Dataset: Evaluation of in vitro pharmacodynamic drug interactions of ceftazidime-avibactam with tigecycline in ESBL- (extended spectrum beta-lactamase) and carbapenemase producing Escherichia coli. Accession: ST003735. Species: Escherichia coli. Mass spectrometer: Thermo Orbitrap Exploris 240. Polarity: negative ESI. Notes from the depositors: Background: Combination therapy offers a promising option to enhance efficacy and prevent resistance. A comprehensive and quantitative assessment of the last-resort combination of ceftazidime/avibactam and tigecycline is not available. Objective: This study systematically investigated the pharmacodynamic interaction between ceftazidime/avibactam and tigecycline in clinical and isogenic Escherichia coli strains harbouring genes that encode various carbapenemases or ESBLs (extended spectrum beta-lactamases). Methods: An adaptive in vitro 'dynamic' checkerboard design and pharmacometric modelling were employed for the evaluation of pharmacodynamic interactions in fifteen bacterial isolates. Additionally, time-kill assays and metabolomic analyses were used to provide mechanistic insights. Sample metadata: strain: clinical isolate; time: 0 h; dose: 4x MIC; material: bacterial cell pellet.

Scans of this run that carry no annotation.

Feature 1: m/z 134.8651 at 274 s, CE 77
|m/e|Rel. Int.|
|:-:|:-:|
|73.0869|25|
|99.9258|40|
|134.8656|1000|

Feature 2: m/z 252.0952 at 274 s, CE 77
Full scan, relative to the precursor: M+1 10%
|m/e|Rel. Int.|
|:-:|:-:|
|72.0094|233|
|140.9976|230|
|152.8515|214|
|153.0654|643|
|168.9566|192|
|170.0928|1000|

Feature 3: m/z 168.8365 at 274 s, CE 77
|m/e|Rel. Int.|
|:-:|:-:|
|124.0921|354|
|152.0622|720|
|168.8363|1000|

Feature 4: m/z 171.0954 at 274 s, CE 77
|m/e|Rel. Int.|
|:-:|:-:|
|154.0692|1000|

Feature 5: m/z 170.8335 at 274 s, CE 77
|m/e|Rel. Int.|
|:-:|:-:|
|60.0337|308|
|96.8911|286|
|118.9472|313|
|142.8367|231|
|154.0692|510|
|170.8338|1000|

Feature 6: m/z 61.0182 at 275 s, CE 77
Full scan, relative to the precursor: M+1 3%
|m/e|Rel. Int.|
|:-:|:-:|
|61.0182|1000|

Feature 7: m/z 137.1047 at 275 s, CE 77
|m/e|Rel. Int.|
|:-:|:-:|
|90.0964|9|
|137.1047|1000|

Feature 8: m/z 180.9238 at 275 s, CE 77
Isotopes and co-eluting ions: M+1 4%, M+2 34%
|m/e|Rel. Int.|
|:-:|:-:|
|41.0147|274|
|83.0253|1000|
|92.8427|234|
|143.7305|270|

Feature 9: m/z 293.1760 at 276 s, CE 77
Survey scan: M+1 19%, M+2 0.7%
|m/e|Rel. Int.|
|:-:|:-:|
|71.0139|37|
|96.9604|50|
|192.1160|72|
|220.1469|500|
|221.1550|1000|
|236.1057|509|
|280.1553|28|

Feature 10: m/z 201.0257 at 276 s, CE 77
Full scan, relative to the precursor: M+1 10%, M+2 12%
|m/e|Rel. Int.|
|:-:|:-:|
|59.0139|1000|
|78.8785|26|
|157.0362|63|
|201.0264|66|

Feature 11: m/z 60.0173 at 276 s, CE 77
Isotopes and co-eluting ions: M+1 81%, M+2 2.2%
|m/e|Rel. Int.|
|:-:|:-:|
|60.0173|1000|

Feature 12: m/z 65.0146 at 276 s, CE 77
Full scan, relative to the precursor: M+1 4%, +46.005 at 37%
|m/e|Rel. Int.|
|:-:|:-:|
|40.6431|22|
|65.0146|1000|

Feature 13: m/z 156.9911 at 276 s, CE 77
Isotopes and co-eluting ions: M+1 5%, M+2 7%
|m/e|Rel. Int.|
|:-:|:-:|
|59.0139|1000|
|75.0726|88|
|112.9241|98|

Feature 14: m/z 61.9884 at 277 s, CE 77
|m/e|Rel. Int.|
|:-:|:-:|
|45.9935|63|
|61.9885|1000|

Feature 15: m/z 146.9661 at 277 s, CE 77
|m/e|Rel. Int.|
|:-:|:-:|
|45.9936|40|
|61.9885|1000|
|71.0505|25|

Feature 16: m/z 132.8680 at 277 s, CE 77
|m/e|Rel. Int.|
|:-:|:-:|
|59.0193|22|
|63.0042|17|
|64.4729|19|
|66.4751|22|
|84.6681|20|
|132.8681|1000|

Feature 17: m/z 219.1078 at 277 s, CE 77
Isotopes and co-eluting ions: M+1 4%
|m/e|Rel. Int.|
|:-:|:-:|
|73.5093|123|
|103.4677|115|
|117.8503|168|
|137.1048|1000|
|193.5820|122|

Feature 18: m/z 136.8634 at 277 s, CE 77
|m/e|Rel. Int.|
|:-:|:-:|
|90.0957|104|
|136.8630|1000|

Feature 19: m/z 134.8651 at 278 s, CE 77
|m/e|Rel. Int.|
|:-:|:-:|
|99.9259|35|
|134.8658|1000|

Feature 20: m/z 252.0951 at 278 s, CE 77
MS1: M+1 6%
|m/e|Rel. Int.|
|:-:|:-:|
|68.9347|150|
|144.9726|143|
|145.0656|146|
|153.0658|516|
|170.0922|1000|

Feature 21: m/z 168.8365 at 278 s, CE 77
|m/e|Rel. Int.|
|:-:|:-:|
|48.9930|282|
|64.6815|275|
|152.0628|683|
|168.8372|1000|

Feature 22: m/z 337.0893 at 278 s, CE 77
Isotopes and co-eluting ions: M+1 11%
|m/e|Rel. Int.|
|:-:|:-:|
|96.0546|998|
|100.9963|983|
|170.8117|979|
|202.8547|983|
|239.1739|1000|

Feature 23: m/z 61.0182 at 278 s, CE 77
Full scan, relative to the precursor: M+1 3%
|m/e|Rel. Int.|
|:-:|:-:|
|61.0182|1000|

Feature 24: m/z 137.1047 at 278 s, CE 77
|m/e|Rel. Int.|
|:-:|:-:|
|90.0955|10|
|137.1048|1000|

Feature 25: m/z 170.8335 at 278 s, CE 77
|m/e|Rel. Int.|
|:-:|:-:|
|73.0123|225|
|103.9135|189|
|154.0675|282|
|170.8335|1000|

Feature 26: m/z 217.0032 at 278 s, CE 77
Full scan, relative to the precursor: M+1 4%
|m/e|Rel. Int.|
|:-:|:-:|
|59.0139|1000|
|116.1589|63|
|174.9928|262|
|210.0194|58|
|217.0061|73|

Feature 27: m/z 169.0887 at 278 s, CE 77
|m/e|Rel. Int.|
|:-:|:-:|
|72.0091|490|
|152.0627|1000|
|169.0875|512|

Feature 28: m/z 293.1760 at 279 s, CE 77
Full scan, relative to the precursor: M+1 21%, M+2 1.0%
|m/e|Rel. Int.|
|:-:|:-:|
|71.0139|38|
|96.9606|36|
|192.1159|81|
|193.1605|59|
|218.0956|36|
|220.1470|489|
|221.1549|1000|
|221.1823|58|
|236.1055|570|

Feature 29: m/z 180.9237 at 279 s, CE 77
|m/e|Rel. Int.|
|:-:|:-:|
|55.4524|160|
|56.0082|222|
|60.8424|215|
|83.0253|1000|
|159.2239|163|
|175.2184|180|

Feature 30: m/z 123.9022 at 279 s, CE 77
|m/e|Rel. Int.|
|:-:|:-:|
|41.0144|114|
|46.5586|93|
|58.2006|91|
|123.9025|1000|

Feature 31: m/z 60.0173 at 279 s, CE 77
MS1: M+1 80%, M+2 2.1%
|m/e|Rel. Int.|
|:-:|:-:|
|60.0173|1000|

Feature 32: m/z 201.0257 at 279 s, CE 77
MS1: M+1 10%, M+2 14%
|m/e|Rel. Int.|
|:-:|:-:|
|59.0139|1000|
|157.0361|43|
|201.0255|50|

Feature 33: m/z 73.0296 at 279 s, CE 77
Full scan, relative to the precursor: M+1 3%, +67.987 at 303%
|m/e|Rel. Int.|
|:-:|:-:|
|47.4078|62|
|73.0296|1000|

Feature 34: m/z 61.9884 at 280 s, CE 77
|m/e|Rel. Int.|
|:-:|:-:|
|45.9935|66|
|61.9884|1000|

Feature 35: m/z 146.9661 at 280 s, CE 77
|m/e|Rel. Int.|
|:-:|:-:|
|45.9936|48|
|61.9884|1000|

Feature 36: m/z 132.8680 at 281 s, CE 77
|m/e|Rel. Int.|
|:-:|:-:|
|43.9906|20|
|49.3070|20|
|61.7464|21|
|78.4553|23|
|100.6467|24|
|132.8680|1000|

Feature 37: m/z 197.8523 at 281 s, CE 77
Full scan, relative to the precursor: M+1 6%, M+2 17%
|m/e|Rel. Int.|
|:-:|:-:|
|61.9885|1000|
|79.0907|198|
|90.1197|170|
|166.8644|179|

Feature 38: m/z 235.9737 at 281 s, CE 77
|m/e|Rel. Int.|
|:-:|:-:|
|54.9458|114|
|59.0139|1000|
|62.0010|119|
|146.9091|123|

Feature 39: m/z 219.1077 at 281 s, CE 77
|m/e|Rel. Int.|
|:-:|:-:|
|71.6607|88|
|78.5978|90|
|82.2379|95|
|86.4397|100|
|137.1048|1000|
|211.6004|95|

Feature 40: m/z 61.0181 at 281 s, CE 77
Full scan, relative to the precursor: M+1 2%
|m/e|Rel. Int.|
|:-:|:-:|
|61.0181|1000|

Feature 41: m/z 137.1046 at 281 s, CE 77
|m/e|Rel. Int.|
|:-:|:-:|
|60.9597|7|
|75.9172|9|
|90.0957|10|
|137.1047|1000|

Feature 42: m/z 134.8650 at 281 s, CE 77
|m/e|Rel. Int.|
|:-:|:-:|
|51.0933|17|
|55.7678|20|
|64.0093|19|
|112.2017|18|
|114.2990|19|
|134.8656|1000|

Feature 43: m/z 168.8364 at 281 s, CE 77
|m/e|Rel. Int.|
|:-:|:-:|
|87.3523|334|
|97.4821|273|
|110.4058|279|
|129.8570|428|
|134.2865|296|
|152.0628|709|
|168.8370|1000|

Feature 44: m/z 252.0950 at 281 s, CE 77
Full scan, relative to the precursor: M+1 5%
|m/e|Rel. Int.|
|:-:|:-:|
|67.0026|143|
|85.1571|177|
|93.7189|164|
|95.4056|148|
|99.6490|141|
|106.6261|152|
|115.7695|154|
|153.0661|510|
|170.0924|1000|
|224.3313|154|

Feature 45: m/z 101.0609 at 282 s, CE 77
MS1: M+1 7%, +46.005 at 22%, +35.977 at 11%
|m/e|Rel. Int.|
|:-:|:-:|
|95.0962|194|
|101.0611|1000|

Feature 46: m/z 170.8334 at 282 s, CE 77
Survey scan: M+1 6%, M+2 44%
|m/e|Rel. Int.|
|:-:|:-:|
|63.0311|146|
|107.0044|133|
|154.0693|278|
|170.8334|1000|

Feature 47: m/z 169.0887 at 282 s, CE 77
|m/e|Rel. Int.|
|:-:|:-:|
|40.9358|412|
|72.0096|687|
|138.9962|484|
|152.0627|1000|
|169.0881|666|

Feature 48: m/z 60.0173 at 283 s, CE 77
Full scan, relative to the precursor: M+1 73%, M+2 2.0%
|m/e|Rel. Int.|
|:-:|:-:|
|60.0173|1000|

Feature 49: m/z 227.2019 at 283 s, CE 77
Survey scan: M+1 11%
|m/e|Rel. Int.|
|:-:|:-:|
|227.1420|139|
|227.2020|1000|

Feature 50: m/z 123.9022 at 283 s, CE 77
|m/e|Rel. Int.|
|:-:|:-:|
|49.8984|111|
|55.3706|98|
|58.5471|102|
|61.6495|95|
|85.7373|88|
|100.7178|88|
|123.9023|1000|

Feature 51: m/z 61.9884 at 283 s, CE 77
|m/e|Rel. Int.|
|:-:|:-:|
|45.9935|64|
|61.9885|1000|

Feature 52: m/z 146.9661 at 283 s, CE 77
|m/e|Rel. Int.|
|:-:|:-:|
|45.9935|46|
|61.9884|1000|

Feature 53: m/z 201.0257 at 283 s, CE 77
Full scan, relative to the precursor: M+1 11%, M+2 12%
|m/e|Rel. Int.|
|:-:|:-:|
|59.0139|1000|
|157.0358|64|
|201.0258|60|

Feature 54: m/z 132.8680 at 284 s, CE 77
|m/e|Rel. Int.|
|:-:|:-:|
|78.1340|20|
|132.8681|1000|

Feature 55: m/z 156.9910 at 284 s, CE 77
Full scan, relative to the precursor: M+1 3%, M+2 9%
|m/e|Rel. Int.|
|:-:|:-:|
|59.0139|1000|
|112.9230|143|

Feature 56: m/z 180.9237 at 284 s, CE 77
|m/e|Rel. Int.|
|:-:|:-:|
|41.5608|158|
|67.0216|134|
|83.0253|1000|
|95.1721|174|

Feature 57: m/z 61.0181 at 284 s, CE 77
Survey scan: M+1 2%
|m/e|Rel. Int.|
|:-:|:-:|
|61.0181|1000|

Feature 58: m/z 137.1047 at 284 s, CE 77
|m/e|Rel. Int.|
|:-:|:-:|
|53.9458|7|
|137.1047|1000|

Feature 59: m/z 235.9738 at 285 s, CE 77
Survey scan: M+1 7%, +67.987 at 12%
|m/e|Rel. Int.|
|:-:|:-:|
|59.0139|1000|
|62.0172|128|
|145.9413|119|
|177.0919|174|
|205.9338|119|

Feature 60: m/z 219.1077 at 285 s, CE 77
|m/e|Rel. Int.|
|:-:|:-:|
|55.7042|94|
|63.2353|79|
|66.2932|87|
|72.6731|91|
|73.9452|104|
|137.1048|1000|
|137.3109|93|
|141.2400|75|

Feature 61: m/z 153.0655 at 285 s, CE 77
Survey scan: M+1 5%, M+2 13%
|m/e|Rel. Int.|
|:-:|:-:|
|57.5071|1000|
|76.4094|918|
|80.1824|924|
|109.0762|954|

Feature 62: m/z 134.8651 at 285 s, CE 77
|m/e|Rel. Int.|
|:-:|:-:|
|50.3665|16|
|50.4372|17|
|52.7960|15|
|57.2509|16|
|134.8656|1000|

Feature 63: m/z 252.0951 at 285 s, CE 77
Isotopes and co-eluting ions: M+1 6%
|m/e|Rel. Int.|
|:-:|:-:|
|87.9076|121|
|153.0657|585|
|159.9641|128|
|170.0917|1000|

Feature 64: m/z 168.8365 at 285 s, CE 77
|m/e|Rel. Int.|
|:-:|:-:|
|72.0096|605|
|152.0614|1000|
|168.8369|870|

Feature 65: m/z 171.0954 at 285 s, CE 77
|m/e|Rel. Int.|
|:-:|:-:|
|57.9923|326|
|131.9282|448|
|144.9875|349|
|154.0691|1000|
|171.0964|616|

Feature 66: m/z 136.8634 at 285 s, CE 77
|m/e|Rel. Int.|
|:-:|:-:|
|90.0956|58|
|131.9259|76|
|136.8632|1000|

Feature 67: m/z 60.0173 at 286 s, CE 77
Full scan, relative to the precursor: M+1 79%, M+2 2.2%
|m/e|Rel. Int.|
|:-:|:-:|
|60.0173|1000|

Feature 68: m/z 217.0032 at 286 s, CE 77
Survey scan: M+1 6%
|m/e|Rel. Int.|
|:-:|:-:|
|59.0139|1000|
|174.9933|217|
|178.9998|38|
|202.7837|44|
|217.0045|69|

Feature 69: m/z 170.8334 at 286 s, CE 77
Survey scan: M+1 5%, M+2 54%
|m/e|Rel. Int.|
|:-:|:-:|
|154.0689|836|
|170.8336|1000|

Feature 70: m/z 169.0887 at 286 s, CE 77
|m/e|Rel. Int.|
|:-:|:-:|
|53.9548|226|
|72.0098|322|
|103.1166|228|
|124.8319|247|
|152.0621|1000|
|169.0886|593|

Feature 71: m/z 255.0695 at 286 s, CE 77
|m/e|Rel. Int.|
|:-:|:-:|
|61.9884|1000|
|105.8814|81|
|198.2305|74|
|208.9650|74|
|217.8074|76|

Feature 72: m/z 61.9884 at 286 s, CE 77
|m/e|Rel. Int.|
|:-:|:-:|
|45.9935|66|
|61.9884|1000|

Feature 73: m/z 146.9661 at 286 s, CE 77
|m/e|Rel. Int.|
|:-:|:-:|
|45.9935|44|
|61.9885|1000|

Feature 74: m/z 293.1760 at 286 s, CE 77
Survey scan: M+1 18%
|m/e|Rel. Int.|
|:-:|:-:|
|71.0141|50|
|74.9875|41|
|83.9589|38|
|108.9504|35|
|138.9416|40|
|148.0531|38|
|192.1163|102|
|220.1473|452|
|221.1549|1000|
|236.1055|507|

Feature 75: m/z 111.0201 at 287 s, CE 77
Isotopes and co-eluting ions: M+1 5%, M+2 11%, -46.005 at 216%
|m/e|Rel. Int.|
|:-:|:-:|
|41.9986|1000|
|47.6561|96|
|48.1043|96|
|62.7911|99|
|78.2334|103|
|111.0199|652|

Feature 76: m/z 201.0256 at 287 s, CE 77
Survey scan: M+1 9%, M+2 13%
|m/e|Rel. Int.|
|:-:|:-:|
|59.0139|1000|
|157.0359|58|
|201.0257|70|

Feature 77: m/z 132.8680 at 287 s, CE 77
|m/e|Rel. Int.|
|:-:|:-:|
|51.9462|15|
|53.7589|18|
|66.0097|45|
|90.2885|18|
|132.8680|1000|

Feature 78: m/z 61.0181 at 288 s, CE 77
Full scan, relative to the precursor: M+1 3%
|m/e|Rel. Int.|
|:-:|:-:|
|61.0182|1000|

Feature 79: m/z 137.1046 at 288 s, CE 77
|m/e|Rel. Int.|
|:-:|:-:|
|136.8630|141|
|136.8924|8|
|137.1047|1000|

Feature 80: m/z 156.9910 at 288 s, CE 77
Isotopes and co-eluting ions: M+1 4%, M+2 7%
|m/e|Rel. Int.|
|:-:|:-:|
|59.0139|1000|
|77.9194|101|
|90.0646|95|

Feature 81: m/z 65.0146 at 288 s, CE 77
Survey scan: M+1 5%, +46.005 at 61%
|m/e|Rel. Int.|
|:-:|:-:|
|64.0069|60|
|65.0146|1000|

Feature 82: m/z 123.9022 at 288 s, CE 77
|m/e|Rel. Int.|
|:-:|:-:|
|43.0535|53|
|53.0635|48|
|66.9875|53|
|123.9023|1000|

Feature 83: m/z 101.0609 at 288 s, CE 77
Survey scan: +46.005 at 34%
|m/e|Rel. Int.|
|:-:|:-:|
|65.2313|211|
|101.0610|1000|

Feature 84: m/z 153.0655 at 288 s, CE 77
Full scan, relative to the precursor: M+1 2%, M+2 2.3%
|m/e|Rel. Int.|
|:-:|:-:|
|49.2354|820|
|109.0760|711|
|136.0291|627|
|153.0668|1000|

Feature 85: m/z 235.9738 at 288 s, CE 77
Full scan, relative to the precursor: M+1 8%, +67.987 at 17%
|m/e|Rel. Int.|
|:-:|:-:|
|53.3870|89|
|56.5029|86|
|56.9755|89|
|59.0140|1000|
|82.9173|83|
|123.5002|81|

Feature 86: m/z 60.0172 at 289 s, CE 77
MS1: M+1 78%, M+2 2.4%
|m/e|Rel. Int.|
|:-:|:-:|
|60.0173|1000|

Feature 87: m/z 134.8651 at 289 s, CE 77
|m/e|Rel. Int.|
|:-:|:-:|
|52.9109|17|
|66.2417|18|
|93.1357|17|
|112.7354|16|
|134.8655|1000|

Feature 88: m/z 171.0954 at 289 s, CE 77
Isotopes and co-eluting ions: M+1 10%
|m/e|Rel. Int.|
|:-:|:-:|
|73.0129|460|
|108.8777|166|
|154.0692|1000|
|171.0955|484|

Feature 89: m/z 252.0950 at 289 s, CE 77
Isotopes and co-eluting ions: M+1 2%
|m/e|Rel. Int.|
|:-:|:-:|
|55.3840|90|
|57.5063|93|
|84.4908|97|
|99.2064|81|
|153.0658|593|
|168.1208|93|
|170.0922|1000|

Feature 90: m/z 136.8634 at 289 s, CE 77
|m/e|Rel. Int.|
|:-:|:-:|
|46.0016|57|
|94.9806|57|
|136.8632|1000|

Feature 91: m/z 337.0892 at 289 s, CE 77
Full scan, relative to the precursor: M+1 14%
|m/e|Rel. Int.|
|:-:|:-:|
|59.0755|934|
|119.0514|1000|
|153.1859|739|
|220.8237|853|

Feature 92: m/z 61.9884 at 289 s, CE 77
|m/e|Rel. Int.|
|:-:|:-:|
|45.9935|64|
|61.9884|1000|

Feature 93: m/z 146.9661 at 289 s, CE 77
|m/e|Rel. Int.|
|:-:|:-:|
|45.9935|41|
|61.9885|1000|

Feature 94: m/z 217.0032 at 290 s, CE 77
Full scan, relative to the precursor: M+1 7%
|m/e|Rel. Int.|
|:-:|:-:|
|59.0139|1000|
|107.6699|35|
|174.9929|287|
|217.0042|73|

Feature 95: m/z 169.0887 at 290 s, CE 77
|m/e|Rel. Int.|
|:-:|:-:|
|72.0093|567|
|108.0721|190|
|152.0620|1000|
|169.0882|663|

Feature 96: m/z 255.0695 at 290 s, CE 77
|m/e|Rel. Int.|
|:-:|:-:|
|61.8621|51|
|61.9884|1000|
|69.3622|60|
|79.6886|53|
|109.8581|56|
|125.7236|48|

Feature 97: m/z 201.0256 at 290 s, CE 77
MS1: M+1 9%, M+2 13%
|m/e|Rel. Int.|
|:-:|:-:|
|59.0139|1000|
|157.0360|87|
|201.0256|85|

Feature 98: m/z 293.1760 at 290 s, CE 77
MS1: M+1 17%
|m/e|Rel. Int.|
|:-:|:-:|
|71.0139|59|
|192.1165|85|
|220.1472|556|
|220.1735|31|
|221.1550|1000|
|236.1055|520|

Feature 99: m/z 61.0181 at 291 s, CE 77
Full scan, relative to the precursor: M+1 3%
|m/e|Rel. Int.|
|:-:|:-:|
|61.0182|1000|

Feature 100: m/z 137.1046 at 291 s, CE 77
|m/e|Rel. Int.|
|:-:|:-:|
|78.0568|6|
|84.9403|7|
|88.0797|8|
|90.0959|11|
|137.1048|1000|
